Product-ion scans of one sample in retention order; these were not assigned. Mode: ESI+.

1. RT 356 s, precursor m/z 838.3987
> 10 %: m/z 104.0527; 115.0830; 120.0807; 129.1025; 136.0755; 169.0975; 202.0750; 231.1474; 245.0949; 298.1377; 316.1694; 344.1633; 345.1709; 364.1485; 413.1822; 431.2082; 542.2219; 560.2374

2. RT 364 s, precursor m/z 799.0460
> 10 %: m/z 101.0705; 110.0690; 120.0801; 129.1021; 130.0620; 130.1045; 136.0777; 159.0921; 169.0985; 183.1476; 213.0848; 215.1361; 226.1176; 230.1455; 266.1544; 273.1216; 314.1617; 337.1515

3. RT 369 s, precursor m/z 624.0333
> 10 %: m/z 540.0045; 622.0289
≤ 10 %: m/z 393.9688; 455.9859; 475.9924; 477.9880; 558.0145; 624.0336

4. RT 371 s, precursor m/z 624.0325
> 10 %: m/z 540.0049; 622.0292
≤ 10 %: m/z 393.9685; 413.9759; 415.9690; 455.9851; 475.9917; 477.9880; 558.0147; 624.0315

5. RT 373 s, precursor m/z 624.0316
> 10 %: m/z 540.0048; 622.0289
≤ 10 %: m/z 393.9697; 413.9753; 455.9850; 475.9933; 477.9885; 558.0148; 624.0316

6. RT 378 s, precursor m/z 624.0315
> 10 %: m/z 540.0048; 622.0289
≤ 10 %: m/z 393.9688; 415.9709; 455.9861; 475.9934; 477.9876; 558.0137

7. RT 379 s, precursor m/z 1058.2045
> 10 %: m/z 110.0686; 120.0773; 121.0834; 129.1021; 136.0744; 171.1453; 201.1236; 202.0794; 216.0979; 228.1673; 244.1296; 260.1331; 314.1725; 317.1741; 356.2296; 411.1844; 442.2300; 524.2622

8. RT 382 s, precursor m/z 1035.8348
> 10 %: m/z 111.0743; 120.0811; 129.1010; 132.0784; 136.0726; 139.0505; 153.1007; 159.0937; 160.0963; 201.1030; 230.1110; 258.1143; 261.0895; 312.1532; 339.1985; 376.1710; 551.2849; 582.2673

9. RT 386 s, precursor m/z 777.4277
> 10 %: m/z 110.0701; 120.0803; 124.0771; 129.1023; 159.0910; 169.0989; 187.1074; 189.0877; 211.1409; 215.1388; 217.0947; 233.1599; 239.1538; 261.1118; 280.1318; 283.1411; 284.1293; 660.3579

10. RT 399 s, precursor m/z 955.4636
> 10 %: m/z 102.0565; 104.0540; 110.0693; 120.0811; 129.1021; 130.0665; 159.0893; 199.1801; 216.0937; 226.1142; 237.1311; 240.1315; 245.0974; 284.1258; 345.1598; 355.1269; 541.2973; 716.4346

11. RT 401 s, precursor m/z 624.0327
> 10 %: m/z 540.0051; 622.0292
≤ 10 %: m/z 393.9698; 455.9867; 475.9919; 477.9886; 558.0151

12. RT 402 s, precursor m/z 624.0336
> 10 %: m/z 540.0049; 622.0294
≤ 10 %: m/z 331.9542; 393.9696; 413.9753; 455.9858; 475.9927; 477.9876; 558.0151; 624.0328

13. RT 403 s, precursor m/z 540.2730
> 10 %: m/z 130.0491; 131.0419; 135.0782; 149.0376; 149.0981; 151.0588; 175.1149; 177.0328; 177.1274; 185.0387; 209.0982; 210.1055; 235.1147; 252.1413; 288.0636
≤ 10 %: m/z 179.0264; 179.0535; 355.1650

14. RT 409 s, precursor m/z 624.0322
> 10 %: m/z 540.0050; 622.0293
≤ 10 %: m/z 393.9708; 415.9702; 455.9857; 475.9924; 477.9890; 558.0140; 624.0312

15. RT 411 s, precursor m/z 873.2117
> 10 %: m/z 102.0569; 110.0718; 120.0808; 129.1013; 136.0755; 141.1047; 159.0918; 169.0970; 183.1117; 192.0743; 199.1787; 216.1325; 270.1443; 284.1266; 285.1345; 312.1587; 500.2348; 572.3731

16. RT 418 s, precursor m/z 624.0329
> 10 %: m/z 540.0047; 622.0291
≤ 10 %: m/z 393.9684; 455.9862; 475.9924; 477.9877; 558.0150; 624.0323

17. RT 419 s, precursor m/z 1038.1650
> 10 %: m/z 104.0519; 110.0705; 120.0835; 129.1015; 130.0844; 147.1137; 159.0918; 212.1010; 217.0927; 245.0953; 246.1784; 344.1642; 364.1497; 413.1831; 431.1935; 475.2834; 542.2264; 1038.1561

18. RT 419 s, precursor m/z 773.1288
> 10 %: m/z 104.0518; 110.0718; 116.0716; 120.0808; 129.1027; 130.0638; 136.0747; 159.0913; 160.0962; 185.1665; 217.0838; 231.1198; 233.1656; 245.0951; 347.2295; 387.1560; 431.1959; 622.0198

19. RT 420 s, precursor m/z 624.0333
> 10 %: m/z 540.0046; 622.0297
≤ 10 %: m/z 393.9699; 415.9706; 455.9850; 475.9941; 477.9879; 541.0066; 558.0153; 624.0331

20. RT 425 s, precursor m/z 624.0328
> 10 %: m/z 540.0054; 622.0295
≤ 10 %: m/z 331.9524; 393.9689; 455.9861; 475.9917; 477.9886; 558.0160; 624.0311

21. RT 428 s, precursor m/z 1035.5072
> 10 %: m/z 120.0804; 129.1034; 159.0895; 235.1131; 245.0956; 288.1449; 344.1610; 347.2304; 413.1880; 431.1939; 490.2844; 538.7692; 542.2277; 589.3466; 598.2972; 601.0816; 668.8283; 774.4219

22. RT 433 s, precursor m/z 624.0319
> 10 %: m/z 540.0048; 622.0292
≤ 10 %: m/z 393.9698; 415.9708; 455.9865; 475.9920; 477.9877; 558.0150; 624.0333

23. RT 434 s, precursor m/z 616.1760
> 10 %: m/z 557.1596; 558.1633; 616.1748
≤ 10 %: m/z 102.0702; 177.1221; 425.8105; 450.8147; 470.9942; 498.1492; 499.1418; 517.1125; 527.2462; 556.1700; 559.0782; 559.1693; 612.7458; 613.4644; 614.1740

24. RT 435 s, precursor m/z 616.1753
> 10 %: m/z 557.1621; 558.1643; 616.1760
≤ 10 %: m/z 215.0262; 289.9359; 331.1994; 451.2283; 498.1476; 499.1491; 540.0059; 543.1418; 545.2897; 555.1642; 556.1719; 557.3076; 559.1669; 601.1422; 614.1783

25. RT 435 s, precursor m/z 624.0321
> 10 %: m/z 540.0056; 622.0293
≤ 10 %: m/z 331.9516; 393.9693; 413.9749; 455.9852; 475.9927; 477.9885; 558.0150; 624.0322

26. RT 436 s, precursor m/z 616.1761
> 10 %: m/z 557.1621; 558.1645; 616.1754
≤ 10 %: m/z 498.1478; 499.1490; 543.1459; 555.1658; 556.1737; 559.1657; 614.1793

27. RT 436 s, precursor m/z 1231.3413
> 10 %: m/z 120.0802; 129.0981; 136.0753; 181.0633; 298.1400; 498.1513; 548.2272; 563.2642; 571.1779; 572.1818; 613.1750; 615.1674; 615.2829; 616.1714; 617.1731; 804.4072; 1209.4860; 1231.3477

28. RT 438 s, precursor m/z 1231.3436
> 10 %: m/z 129.1022; 571.1778; 572.1800; 615.1674; 616.1710; 617.1730; 1231.3407
≤ 10 %: m/z 199.1786; 274.1312; 333.1631; 363.1642; 498.1505; 499.1560; 597.1558; 613.1691; 615.2802; 622.0237; 1035.1857

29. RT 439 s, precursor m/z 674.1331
> 10 %: m/z 120.0831; 211.1439; 215.0991; 323.1459; 519.5654; 521.1404; 522.1309; 541.3079; 557.1619; 558.1821; 594.1708; 602.0176; 614.1871; 616.1732; 617.1752; 638.1528; 656.1643; 657.1722

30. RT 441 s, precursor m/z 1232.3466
> 10 %: m/z 120.0807; 129.1000; 439.2498; 498.1479; 571.1766; 572.1766; 597.1415; 615.1669; 616.1688; 617.1677; 1232.3530
≤ 10 %: m/z 169.1350; 204.0926; 364.1814; 471.7495; 898.5093; 1127.6995; 1230.3501

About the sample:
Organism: Homo sapiens
Mass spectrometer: maXis
Preparation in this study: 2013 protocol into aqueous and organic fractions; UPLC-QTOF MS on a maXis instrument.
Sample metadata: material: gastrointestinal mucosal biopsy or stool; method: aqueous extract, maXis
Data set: Human dataset
